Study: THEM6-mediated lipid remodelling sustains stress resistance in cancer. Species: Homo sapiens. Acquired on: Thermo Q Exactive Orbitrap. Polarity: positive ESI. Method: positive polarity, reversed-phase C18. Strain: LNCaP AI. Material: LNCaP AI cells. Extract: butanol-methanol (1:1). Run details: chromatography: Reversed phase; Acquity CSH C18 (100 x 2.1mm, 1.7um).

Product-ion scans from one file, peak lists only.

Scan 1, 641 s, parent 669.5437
[59.050, 7] [68.902, 7] [98.041, 6] [162.182, 7] [256.114, 7]
[444.306, 7] [557.724, 10] [669.543, 100]

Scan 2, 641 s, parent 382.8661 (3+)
[142.948, 7] [164.930, 66] [244.896, 8] [262.907, 19] [266.878, 45]
[284.889, 100] [364.856, 6]

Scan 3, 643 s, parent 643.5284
[59.050, 8] [83.055, 7] [392.711, 10] [643.524, 100]

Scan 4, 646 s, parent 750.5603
[88.112, 100]

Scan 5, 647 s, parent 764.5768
[102.128, 100] [134.853, 5] [232.989, 4] [241.806, 5] [350.766, 5]
[541.864, 5] [545.203, 5] [746.754, 6] [753.937, 5]

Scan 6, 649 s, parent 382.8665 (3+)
[142.948, 9] [164.930, 64] [244.897, 6] [262.907, 19] [266.878, 44]
[284.889, 100] [346.844, 4] [364.856, 6]

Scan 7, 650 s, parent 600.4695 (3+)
[133.086, 25] [177.112, 5] [284.890, 6] [386.837, 26] [404.848, 100]
[415.254, 35] [600.471, 12] [1501.285, 5] [1731.853, 5]

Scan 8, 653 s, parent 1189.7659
[126.872, 5] [172.221, 6] [204.201, 6] [224.117, 6] [256.958, 7]
[274.969, 100] [300.076, 6] [339.289, 56] [577.519, 65] [613.254, 44]
[851.468, 26] [965.988, 6] [1092.310, 8]

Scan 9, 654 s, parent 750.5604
[88.112, 100]

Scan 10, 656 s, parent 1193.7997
[238.884, 5] [265.253, 7] [339.289, 100] [495.824, 5] [603.534, 86]
[660.146, 6] [772.409, 5] [1080.667, 5]

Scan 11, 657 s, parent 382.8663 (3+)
[142.948, 7] [164.930, 73] [244.896, 5] [262.907, 18] [266.878, 46]
[284.889, 100] [346.846, 4] [364.854, 7]

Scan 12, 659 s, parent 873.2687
[125.855, 82] [144.942, 90] [146.847, 94] [165.153, 93] [236.168, 89]
[236.972, 92] [629.569, 100] [656.050, 98]

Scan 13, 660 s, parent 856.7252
[108.855, 10] [184.073, 82] [386.884, 10] [676.661, 100] [694.665, 18]

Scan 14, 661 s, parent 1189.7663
[256.958, 13] [274.969, 21] [339.289, 15] [577.519, 24] [587.234, 5]
[595.243, 12] [613.252, 100] [1189.759, 15]

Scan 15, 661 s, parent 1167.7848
[81.070, 4] [95.086, 6] [239.238, 4] [265.254, 5] [339.289, 16]
[577.519, 100] [578.522, 5] [603.532, 4]

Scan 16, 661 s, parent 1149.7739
[339.289, 4] [577.519, 100] [1123.538, 5]

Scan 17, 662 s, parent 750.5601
[88.112, 100]

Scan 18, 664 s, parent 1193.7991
[265.253, 8] [339.290, 20] [603.535, 100]

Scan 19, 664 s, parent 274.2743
[73.955, 1] [91.368, 1] [274.274, 100]

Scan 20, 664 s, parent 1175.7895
[265.252, 11] [313.084, 6] [363.651, 5] [580.317, 6] [598.538, 6]
[603.536, 100] [737.200, 6] [875.476, 7] [880.235, 6] [1056.070, 6]

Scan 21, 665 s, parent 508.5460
[88.935, 2] [164.213, 2] [167.138, 2] [371.293, 2] [392.009, 2]
[508.546, 100]

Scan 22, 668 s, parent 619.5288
[117.092, 3] [187.176, 3] [236.285, 3] [426.050, 3] [619.527, 100]

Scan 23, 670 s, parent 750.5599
[88.112, 100] [709.375, 8]

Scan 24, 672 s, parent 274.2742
[63.994, 1] [91.367, 2] [256.264, 1] [274.274, 100]

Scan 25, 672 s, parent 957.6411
[180.157, 13] [268.140, 11] [654.611, 50] [778.604, 100] [837.677, 71]

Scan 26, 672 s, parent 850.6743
[83.994, 3] [335.042, 3] [850.677, 100]

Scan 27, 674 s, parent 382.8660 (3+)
[142.948, 8] [164.930, 64] [244.897, 5] [262.907, 16] [266.878, 40]
[284.889, 100] [364.855, 4]

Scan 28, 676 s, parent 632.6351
[67.054, 6] [147.040, 6] [161.137, 7] [227.094, 8] [392.391, 22]
[614.624, 100] [632.640, 72]

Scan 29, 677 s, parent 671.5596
[299.794, 6] [434.257, 6] [647.464, 7] [671.558, 100]

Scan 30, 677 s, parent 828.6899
[117.968, 7] [130.950, 7] [156.931, 8] [184.073, 100] [264.269, 38]
[293.863, 8] [541.082, 10] [542.506, 9] [630.618, 14] [687.625, 26]
[744.931, 8] [801.115, 9]

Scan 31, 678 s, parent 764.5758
[88.112, 5] [102.128, 100] [673.788, 4]

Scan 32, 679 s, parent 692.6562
[53.008, 9] [60.045, 100] [72.974, 11] [78.031, 10] [150.119, 9]
[280.262, 47] [308.296, 17] [406.304, 12] [610.760, 12]

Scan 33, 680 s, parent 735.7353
[88.112, 100]

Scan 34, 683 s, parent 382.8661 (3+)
[142.948, 8] [164.930, 59] [244.896, 6] [262.907, 20] [266.878, 37]
[284.889, 100] [346.846, 4] [364.856, 5]

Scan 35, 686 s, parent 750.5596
[88.112, 100]

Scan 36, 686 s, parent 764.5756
[59.049, 5] [102.128, 100] [163.092, 4] [164.934, 5]

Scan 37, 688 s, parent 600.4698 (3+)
[133.086, 18] [177.112, 6] [284.889, 6] [386.837, 35] [404.848, 100]
[415.254, 41] [600.469, 6]

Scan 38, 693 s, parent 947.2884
[86.821, 87] [103.536, 89] [114.695, 76] [121.563, 100] [139.788, 84]
[168.580, 75] [697.726, 87]

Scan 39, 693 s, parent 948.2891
[106.844, 7] [184.073, 100] [197.157, 7] [204.181, 8] [281.002, 10]
[329.105, 9] [497.705, 9] [637.657, 9] [758.409, 10] [758.537, 9]
[830.184, 10]

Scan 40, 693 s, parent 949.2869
[184.074, 100] [283.049, 6] [300.347, 5] [327.153, 5] [353.418, 5]
[377.164, 6] [418.173, 5] [453.279, 6] [772.210, 6] [859.013, 6]

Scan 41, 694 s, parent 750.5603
[88.112, 100]

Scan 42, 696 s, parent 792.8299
[58.066, 4] [88.112, 100] [89.908, 5] [165.074, 6] [371.382, 6]
[705.722, 10]

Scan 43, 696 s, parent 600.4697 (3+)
[133.086, 21] [177.112, 16] [284.891, 6] [386.837, 25] [404.847, 100]
[415.253, 35] [600.472, 7] [991.686, 4]

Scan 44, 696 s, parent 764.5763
[94.049, 4] [102.128, 100] [145.889, 6] [545.322, 6] [587.093, 5]
[621.581, 5] [642.307, 5]

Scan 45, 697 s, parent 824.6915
[184.074, 100] [557.080, 4] [599.135, 4] [737.965, 4]

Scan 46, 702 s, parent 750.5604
[88.112, 100]

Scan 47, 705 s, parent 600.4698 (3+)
[133.086, 20] [177.112, 11] [284.889, 5] [386.837, 34] [404.848, 100]
[415.254, 35] [600.469, 6]

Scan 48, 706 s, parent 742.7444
[59.049, 14] [252.278, 12] [458.458, 13] [489.856, 14] [510.767, 71]
[528.778, 100] [546.788, 62] [563.414, 14] [726.277, 12]

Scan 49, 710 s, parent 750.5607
[88.112, 100]

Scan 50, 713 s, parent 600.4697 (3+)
[133.086, 24] [177.112, 14] [284.888, 12] [386.838, 36] [404.847, 100]
[415.254, 42] [600.470, 13] [857.098, 4]

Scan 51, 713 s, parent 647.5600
[59.050, 3] [61.992, 4] [62.982, 3] [175.178, 4] [215.266, 6]
[255.231, 4] [364.264, 4] [410.447, 4] [441.290, 33] [461.495, 4]
[647.558, 100]

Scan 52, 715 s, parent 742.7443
[58.888, 8] [78.027, 8] [102.113, 7] [120.950, 8] [123.123, 9]
[280.232, 9] [316.288, 9] [404.849, 11] [510.769, 38] [528.777, 100]
[546.789, 64] [625.894, 10]

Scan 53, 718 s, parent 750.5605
[88.112, 100]

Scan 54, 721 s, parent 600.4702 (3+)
[133.086, 18] [177.112, 10] [386.837, 31] [404.848, 100] [415.254, 29]
[600.471, 9]

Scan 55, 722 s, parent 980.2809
[73.047, 15] [149.045, 10] [167.056, 15] [221.085, 26] [225.043, 27]
[239.095, 62] [281.050, 15] [299.062, 100] [337.053, 8] [341.016, 24]
[355.069, 70] [359.029, 70] [415.037, 33] [429.088, 40]

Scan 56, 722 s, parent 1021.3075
[70.992, 58] [88.921, 61] [601.276, 100] [993.782, 92]

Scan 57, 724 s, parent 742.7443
[115.148, 11] [243.117, 11] [432.233, 11] [510.767, 55] [528.776, 100]
[546.788, 66]

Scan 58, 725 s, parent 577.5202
[95.086, 29] [97.101, 20] [114.092, 14] [115.030, 14] [283.089, 17]
[546.462, 16] [577.520, 100]

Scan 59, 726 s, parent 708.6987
[59.061, 100] [88.064, 4] [104.100, 4] [105.081, 5] [271.120, 5]
[364.270, 5] [378.029, 5] [461.717, 6] [495.265, 6] [551.328, 18]
[564.776, 5]

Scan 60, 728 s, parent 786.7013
[88.112, 100] [152.988, 5] [184.074, 16] [609.843, 5]

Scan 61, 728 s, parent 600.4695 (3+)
[133.086, 17] [177.112, 11] [284.889, 6] [386.837, 33] [404.848, 100]
[415.254, 38] [600.471, 6]

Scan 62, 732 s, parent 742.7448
[448.816, 11] [510.769, 41] [528.778, 99] [546.788, 100]

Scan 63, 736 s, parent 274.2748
[106.087, 1] [274.274, 100]

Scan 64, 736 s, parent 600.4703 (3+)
[133.086, 17] [164.930, 5] [177.112, 16] [284.889, 11] [386.837, 29]
[404.848, 100] [415.255, 33] [502.829, 5] [600.465, 4]

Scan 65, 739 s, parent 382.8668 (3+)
[142.948, 8] [164.930, 67] [244.896, 6] [262.907, 19] [266.878, 41]
[284.889, 100] [364.855, 4]

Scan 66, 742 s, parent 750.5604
[88.112, 100]

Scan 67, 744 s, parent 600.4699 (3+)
[133.086, 18] [177.112, 12] [284.889, 11] [368.828, 4] [386.837, 30]
[404.848, 100] [415.252, 34] [600.469, 4]

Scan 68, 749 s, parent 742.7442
[87.898, 6] [127.976, 6] [155.802, 6] [175.205, 7] [182.233, 7]
[304.265, 6] [510.492, 6] [510.765, 39] [528.777, 100] [546.787, 54]
[698.884, 7]

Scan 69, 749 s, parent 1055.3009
[73.047, 15] [111.868, 11] [167.056, 15] [221.085, 13] [225.043, 21]
[239.096, 62] [281.051, 12] [299.061, 74] [300.063, 14] [355.070, 100]
[356.072, 21] [359.027, 38] [484.293, 12] [689.656, 12]

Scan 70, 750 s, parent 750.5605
[88.112, 100]

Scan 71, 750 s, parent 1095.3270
[91.367, 100] [135.233, 45] [168.631, 54] [199.407, 47] [584.284, 56]
[969.803, 51]

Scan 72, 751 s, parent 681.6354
[59.049, 25] [95.086, 34] [109.102, 35] [204.237, 25] [207.002, 23]
[320.854, 24] [390.958, 23] [504.018, 25] [540.042, 26] [547.055, 22]
[554.754, 21] [574.004, 27] [624.118, 30] [681.628, 100]

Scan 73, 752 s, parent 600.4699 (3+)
[133.086, 16] [177.112, 8] [284.889, 4] [386.838, 31] [404.848, 100]
[415.254, 29] [600.467, 4]

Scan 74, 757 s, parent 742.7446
[54.927, 6] [59.050, 9] [105.050, 7] [300.193, 9] [426.833, 11]
[448.310, 9] [510.765, 37] [528.779, 100] [546.790, 62]

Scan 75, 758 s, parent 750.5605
[88.112, 100]

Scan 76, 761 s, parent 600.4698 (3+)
[133.086, 18] [177.112, 5] [284.890, 5] [386.837, 31] [404.848, 100]
[415.254, 27] [600.470, 9]

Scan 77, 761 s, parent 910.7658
[77.913, 65] [139.161, 75] [358.391, 87] [416.250, 75] [428.319, 88]
[522.325, 100] [768.877, 97]

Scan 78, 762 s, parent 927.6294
[93.914, 5] [116.057, 4] [184.073, 8] [776.338, 5] [927.629, 100]

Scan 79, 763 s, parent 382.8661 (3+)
[142.948, 8] [164.930, 69] [244.896, 7] [262.907, 20] [266.878, 46]
[284.889, 100] [364.854, 6]

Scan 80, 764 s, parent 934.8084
[102.007, 20] [601.516, 52] [603.537, 100] [920.241, 31]

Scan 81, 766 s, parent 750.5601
[88.112, 100]

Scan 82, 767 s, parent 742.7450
[87.019, 6] [101.892, 7] [154.977, 6] [510.765, 37] [512.571, 7]
[528.778, 100] [546.786, 40] [617.487, 7]

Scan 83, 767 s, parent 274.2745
[90.036, 1] [274.274, 100]

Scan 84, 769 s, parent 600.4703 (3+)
[133.086, 20] [177.112, 11] [284.889, 10] [386.837, 31] [404.847, 100]
[415.254, 35] [502.824, 5] [600.470, 10]

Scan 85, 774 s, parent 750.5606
[88.112, 100]

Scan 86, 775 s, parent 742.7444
[426.829, 10] [510.768, 53] [528.778, 100] [546.791, 51] [688.520, 9]

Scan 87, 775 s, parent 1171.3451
[111.847, 84] [518.913, 100] [536.676, 91] [1003.315, 97]

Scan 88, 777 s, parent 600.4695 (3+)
[133.086, 15] [177.112, 11] [284.889, 4] [386.838, 23] [404.847, 100]
[415.254, 35] [600.471, 4]

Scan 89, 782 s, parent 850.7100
[81.070, 31] [109.101, 30] [114.961, 33] [167.071, 100] [517.832, 34]
[538.909, 33] [665.582, 37]

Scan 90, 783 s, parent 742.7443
[54.048, 6] [59.050, 9] [129.873, 7] [142.949, 9] [238.843, 8]
[399.776, 8] [510.768, 37] [528.779, 100] [546.787, 70]

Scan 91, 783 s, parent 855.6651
[102.988, 10] [105.003, 11] [165.989, 13] [229.970, 11] [360.274, 10]
[634.812, 13] [855.657, 100]
